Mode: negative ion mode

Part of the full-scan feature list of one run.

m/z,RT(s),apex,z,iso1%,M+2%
154.949,646,5.2e0,-,-,-
297.051,646,5.1e0,-,-,-
145.898,647,8.1e0,-,-,-
253.083,647,6.1e0,-,-,-
240.855,647,5.7e0,-,-,-
208.829,647,5.1e0,-,-,-
342.859,648,7.1e0,-,-,-
148.901,650,1.2e1,-,-,-
112.985,651,1.0e1,-,-,-
140.899,652,1.2e1,-,-,-
125.928,652,7.1e0,-,-,-
188.888,652,6.0e0,-,-,-
247.942,652,5.9e0,-,-,-
158.935,653,4.8e0,-,-,-
243.203,654,1.0e1,-,-,-
144.892,655,2.3e1,-,-,-
176.855,655,1.7e1,-,-,-
143.901,655,1.4e1,-,-,-
183.013,655,5.1e0,-,-,-
198.856,655,3.0e0,-,-,-
202.893,656,9.1e0,-,-,-
114.934,657,8.1e0,-,-,-
101.940,657,6.1e0,-,-,-
199.853,658,1.0e1,-,-,-
166.897,658,5.1e0,-,-,-
146.898,661,2.1e1,-,-,-
198.896,661,8.1e0,-,-,-
259.813,662,1.0e1,-,-,-
339.198,662,6.1e0,-,-,-
220.824,662,5.1e0,-,-,-
167.877,663,7.1e0,-,-,-
158.893,664,2.0e1,-,-,-
127.926,664,5.1e0,-,-,-
469.688,664,4.1e0,-,-,-
144.892,667,2.1e1,-,-,-
201.891,667,1.1e1,-,-,-
101.965,668,7.1e0,-,-,-
161.890,669,2.2e1,-,-,-
199.848,669,7.7e0,-,-,-
102.932,670,9.1e0,-,-,-
564.333,672,1.7e1,-,-,-
265.144,672,1.1e1,-,-,-
187.884,672,5.2e0,-,-,-
104.930,672,3.0e0,-,-,-
117.928,673,2.3e1,-,-,-
148.899,673,1.1e1,-,-,-
143.899,674,1.5e1,-,-,-
340.854,675,5.7e0,-,-,-
137.008,677,1.4e1,-,-,-
264.819,677,8.1e0,-,-,-
486.291,677,3.0e0,-,-,-
161.894,678,2.6e1,-,-,-
156.894,678,2.2e1,-,-,-
202.888,678,8.1e0,-,-,-
146.901,679,2.0e1,-,-,-
134.897,679,1.2e1,-,-,-
178.846,681,1.6e1,-,-,-
102.950,682,1.1e1,-,-,-
297.145,682,5.1e0,-,-,-
112.985,683,1.4e1,-,-,-
174.863,684,1.6e1,-,-,-
485.284,685,1.5e1,-,-,-
163.886,685,8.1e0,-,-,-
189.854,685,5.1e0,-,-,-
146.934,686,9.1e0,-,-,-
136.896,686,6.1e0,-,-,-
102.946,687,1.1e1,-,-,-
486.274,687,7.1e0,-,-,-
169.878,690,9.1e0,-,-,-
198.895,690,9.1e0,-,-,-
201.893,691,9.1e0,-,-,-
142.888,692,1.7e1,-,-,-
144.887,693,1.9e1,-,-,-
240.858,693,6.1e0,-,-,-
118.926,695,1.6e1,-,-,-
297.151,695,1.1e1,-,-,-
260.821,695,9.5e0,-,-,-
187.849,695,4.7e0,-,-,-
496.734,696,4.1e0,-,-,-
127.928,698,5.1e0,-,-,-
501.136,698,4.1e0,-,-,-
476.284,699,1.2e1,-,-,-
187.891,700,5.1e0,-,-,-
158.939,700,4.7e0,-,-,-
161.895,701,1.9e1,-,-,-
103.920,701,4.1e0,-,-,-
158.895,702,2.0e1,-,-,-
178.838,702,9.1e0,-,-,-
174.862,703,2.3e1,-,-,-
134.896,703,9.1e0,-,-,-
101.933,703,7.1e0,-,-,-
198.902,704,9.1e0,-,-,-
340.856,706,5.1e0,-,-,-
164.892,707,2.0e1,-,-,-
262.830,707,9.1e0,-,-,-
102.933,708,8.9e0,-,-,-
260.819,708,8.1e0,-,-,-
146.897,710,1.9e1,-,-,-
321.755,711,3.0e0,-,-,-
102.953,712,1.9e1,-,-,-
337.203,712,1.5e1,-,-,-
113.931,712,4.1e0,-,-,-
127.937,715,4.5e0,-,-,-
168.993,715,4.0e0,-,-,-
259.813,717,5.1e0,-,-,-
134.890,718,6.1e0,-,-,-
101.967,719,1.1e1,-,-,-
145.900,719,9.1e0,-,-,-
297.149,721,8.5e0,-,-,-
136.893,721,7.1e0,-,-,-
198.898,721,7.1e0,-,-,-
144.920,722,9.1e0,-,-,-
129.936,723,6.1e0,-,-,-
112.984,724,1.2e1,-,-,-
297.156,724,1.1e1,-,-,-
250.945,724,4.1e0,-,-,-
164.892,725,2.5e1,-,-,-
164.896,726,1.8e1,-,-,-
540.330,727,1.7e1,-,-,-
201.892,728,9.2e0,-,-,-
204.886,728,3.0e0,-,-,-
156.896,729,2.4e1,-,-,-
174.865,729,1.4e1,-,-,-
134.897,729,1.2e1,-,-,-
169.877,729,1.2e1,-,-,-
136.893,729,7.1e0,-,-,-
117.926,731,1.6e1,-,-,-
114.932,731,6.3e0,-,-,-
174.895,731,4.1e0,-,-,-
140.900,733,1.3e1,-,-,-
208.827,733,5.1e0,-,-,-
220.825,733,5.1e0,-,-,-
146.902,735,2.2e1,-,-,-
125.929,738,9.1e0,-,-,-
101.968,739,8.8e0,-,-,-
167.879,739,7.1e0,-,-,-
340.860,739,5.1e0,-,-,-
161.895,740,2.0e1,-,-,-
198.897,740,6.1e0,-,-,-
158.893,741,2.0e1,-,-,-
129.936,741,5.1e0,-,-,-
156.893,742,2.0e1,-,-,-
178.843,742,1.2e1,-,-,-
311.175,742,1.0e1,-,-,-
169.876,742,9.4e0,-,-,-
181.892,742,5.1e0,-,-,-
146.897,743,1.7e1,-,-,-
202.892,744,1.4e1,-,-,-
118.925,744,1.2e1,-,-,-
148.899,744,9.1e0,-,-,-
325.178,744,3.0e0,-,-,-
136.887,745,5.1e0,-,-,-
174.863,747,1.9e1,-,-,-
102.964,747,7.5e0,-,-,-
146.936,747,7.1e0,-,-,-
521.989,748,1.5e1,-,-,-
488.011,748,1.0e1,-,-,-
487.290,748,5.1e0,-,-,-
149.009,749,2.1e1,-,-,-
311.169,749,1.3e1,-,-,-
102.936,749,1.1e1,-,-,-
523.987,749,1.0e1,-,-,-
154.947,749,5.1e0,-,-,-
828.116,750,1.3e1,-,-,-
164.895,751,2.0e1,-,-,-
240.863,751,7.7e0,-,-,-
493.985,751,6.1e0,-,-,-
236.874,751,3.0e0,-,-,-
161.893,753,1.9e1,-,-,-
176.851,753,1.1e1,-,-,-
259.823,753,8.1e0,-,-,-
142.889,754,1.4e1,-,-,-
201.893,754,9.1e0,-,-,-
176.896,755,4.1e0,-,-,-
143.898,756,1.1e1,-,-,-
206.871,756,5.1e0,-,-,-
134.895,757,1.3e1,-,-,-
140.899,757,9.1e0,-,-,-
145.897,760,8.1e0,-,-,-
250.150,760,7.1e0,-,-,-
148.902,763,7.1e0,-,-,-
158.891,764,2.3e1,-,-,-
262.823,764,1.1e1,-,-,-
104.928,764,4.1e0,-,-,-
142.881,766,1.0e1,-,-,-
118.895,766,4.1e0,-,-,-
118.929,767,1.1e1,-,-,-
140.897,769,9.6e0,-,-,-
201.892,770,1.0e1,-,-,-
114.939,770,6.1e0,-,-,-
112.987,771,1.3e1,-,-,-
136.894,771,8.1e0,-,-,-
156.895,772,2.0e1,-,-,-
137.010,772,9.9e0,-,-,-
137.006,773,1.0e1,-,-,-
184.887,773,4.1e0,-,-,-
112.983,774,1.2e1,-,-,-
299.259,776,1.1e1,-,-,-
140.900,776,8.1e0,-,-,-
174.866,777,2.5e1,-,-,-
